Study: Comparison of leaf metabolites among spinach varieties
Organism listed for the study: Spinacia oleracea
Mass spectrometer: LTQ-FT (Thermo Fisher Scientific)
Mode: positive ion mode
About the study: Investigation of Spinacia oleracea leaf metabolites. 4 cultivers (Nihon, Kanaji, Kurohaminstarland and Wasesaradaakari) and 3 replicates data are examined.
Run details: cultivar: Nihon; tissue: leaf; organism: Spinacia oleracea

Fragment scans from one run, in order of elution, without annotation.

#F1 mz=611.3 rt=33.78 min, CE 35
195.2  15, 366.3  12, 367.2  12, 369.2  13, 370.2  9, 397.2  42
398.2  82, 399.2  84, 437.2  13, 438.2  16, 448.2  26, 449.2  79
450.2  100, 579.2  45

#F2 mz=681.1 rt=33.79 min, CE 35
260.2  3, 314.1  15, 329.1  100, 353.0  4

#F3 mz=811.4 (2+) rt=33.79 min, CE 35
666.3  18, 680.2  61, 680.9  15, 723.0  16, 736.7  100, 737.4  28
788.5  23, 793.7  11, 995.4  5, 1066.5  8, 1164.5  8, 1165.6  24
1166.6  5, 1222.5  8

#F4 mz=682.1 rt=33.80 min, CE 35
260.1  3, 261.2  2, 314.1  18, 315.2  13, 329.1  100, 330.1  97
353.1  4, 354.2  4

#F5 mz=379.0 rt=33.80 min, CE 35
310.0  29, 311.0  100

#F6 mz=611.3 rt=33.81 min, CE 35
195.2  16, 196.2  13, 366.2  9, 367.2  8, 369.2  7, 397.2  36
398.2  63, 399.2  72, 437.2  10, 438.1  10, 448.3  24, 449.2  68
450.2  100, 579.2  35

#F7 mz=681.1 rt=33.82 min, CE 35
260.2  3, 314.1  16, 329.1  100, 353.1  4

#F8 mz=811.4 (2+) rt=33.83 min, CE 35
666.2  14, 680.2  56, 681.0  16, 722.8  13, 736.8  100, 737.4  30
788.3  17, 788.9  8, 793.6  13, 1066.7  8, 1164.7  11, 1165.5  17
1166.7  8, 1222.5  11

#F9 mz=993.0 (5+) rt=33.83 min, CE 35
700.4  28, 764.7  32, 821.1  33, 944.5  21, 949.3  21, 1048.3  63
1104.9  100, 1107.1  28, 1107.8  19, 1188.1  23, 1235.7  30, 1245.7  31
1274.4  33, 1377.2  25

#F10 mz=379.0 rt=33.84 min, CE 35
310.0  39, 311.0  100

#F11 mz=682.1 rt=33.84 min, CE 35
260.0  3, 261.1  3, 314.1  22, 315.1  17, 329.1  99, 330.2  100
353.0  4, 354.1  4

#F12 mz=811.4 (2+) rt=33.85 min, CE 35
666.2  11, 679.9  21, 680.6  57, 722.8  15, 728.7  7, 736.8  100
737.5  36, 788.5  24, 793.2  7, 1066.6  11, 1164.5  10, 1165.6  20
1166.5  7, 1222.5  9

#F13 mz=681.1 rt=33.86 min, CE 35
260.1  3, 314.1  15, 329.1  100, 353.0  4

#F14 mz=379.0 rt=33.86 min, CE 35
310.0  34, 311.0  100

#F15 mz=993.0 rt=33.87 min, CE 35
700.4  63, 756.0  37, 820.8  64, 821.7  69, 829.5  26, 849.6  37
874.7  21, 879.5  27, 885.3  31, 918.8  45, 935.3  98, 940.6  26
944.8  43, 949.1  100

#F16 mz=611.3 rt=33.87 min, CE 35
195.2  16, 196.1  10, 366.2  13, 367.2  10, 397.3  35, 398.2  61
399.2  97, 437.2  10, 438.1  12, 448.2  25, 449.2  77, 450.1  100
578.3  11, 579.2  40

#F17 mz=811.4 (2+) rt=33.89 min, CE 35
666.2  13, 680.2  51, 681.0  18, 722.8  13, 736.8  100, 737.5  31
788.5  20, 793.6  12, 1066.5  7, 1164.5  8, 1165.6  21, 1166.6  7
1221.6  5, 1222.5  10

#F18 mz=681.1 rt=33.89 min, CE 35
260.1  2, 314.2  18, 329.1  100, 353.1  4

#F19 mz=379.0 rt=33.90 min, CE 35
310.0  33, 311.0  100

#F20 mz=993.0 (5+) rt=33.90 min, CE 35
700.5  67, 764.6  49, 830.8  31, 934.8  47, 949.2  59, 1048.2  100
1104.7  33, 1105.6  36, 1107.3  69, 1144.9  33, 1187.7  34, 1188.9  37
1236.4  55, 1376.6  47

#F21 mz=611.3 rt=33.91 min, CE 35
195.0  20, 196.2  10, 366.3  13, 367.3  19, 369.2  9, 397.3  46
398.2  69, 399.2  93, 437.2  12, 438.2  14, 448.3  30, 449.3  88
450.3  100, 579.1  45

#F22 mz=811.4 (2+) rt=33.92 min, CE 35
666.2  8, 680.2  33, 680.9  7, 722.8  9, 728.1  5, 736.9  100
738.0  5, 788.5  21, 793.6  5, 1066.5  6, 1164.5  6, 1165.5  14
1166.5  3, 1222.5  6

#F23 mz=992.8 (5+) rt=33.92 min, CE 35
700.7  32, 755.6  21, 764.8  17, 911.6  35, 945.0  37, 949.8  18
1048.4  39, 1065.0  27, 1104.9  100, 1105.7  29, 1107.5  48, 1207.5  17
1274.6  18, 1376.5  27

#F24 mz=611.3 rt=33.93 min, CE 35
195.3  9, 196.2  8, 236.2  7, 367.3  9, 369.2  7, 370.3  9
397.3  37, 398.3  61, 399.3  74, 438.2  14, 448.3  18, 449.3  62
450.2  100, 579.1  40

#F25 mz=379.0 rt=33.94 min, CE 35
310.0  32, 311.0  100

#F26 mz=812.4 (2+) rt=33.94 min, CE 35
666.1  8, 667.1  19, 680.3  15, 681.1  51, 681.9  12, 723.9  9
737.1  56, 738.0  100, 789.3  18, 789.9  8, 794.6  15, 1165.5  11
1166.5  12, 1167.5  12

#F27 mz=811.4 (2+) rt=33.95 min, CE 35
666.3  13, 680.2  52, 680.9  14, 722.8  10, 736.8  100, 737.4  30
788.3  12, 789.1  7, 793.6  13, 1066.5  6, 1164.5  8, 1165.5  18
1166.6  7, 1222.6  9

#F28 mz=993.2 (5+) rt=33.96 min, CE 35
700.6  41, 820.9  39, 944.9  43, 949.6  38, 1048.2  63, 1064.9  28
1104.9  100, 1107.9  30, 1145.0  38, 1187.8  29, 1235.9  32, 1274.1  34
1274.7  30, 1377.4  26

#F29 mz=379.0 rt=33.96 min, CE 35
310.0  32, 311.0  100

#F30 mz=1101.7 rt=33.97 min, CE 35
339.3  11, 485.3  22, 486.2  30, 607.3  19, 608.3  9, 647.3  23
648.3  28, 665.2  71, 666.3  100, 971.5  9, 1044.0  16, 1044.6  14
1074.7  10, 1084.6  53
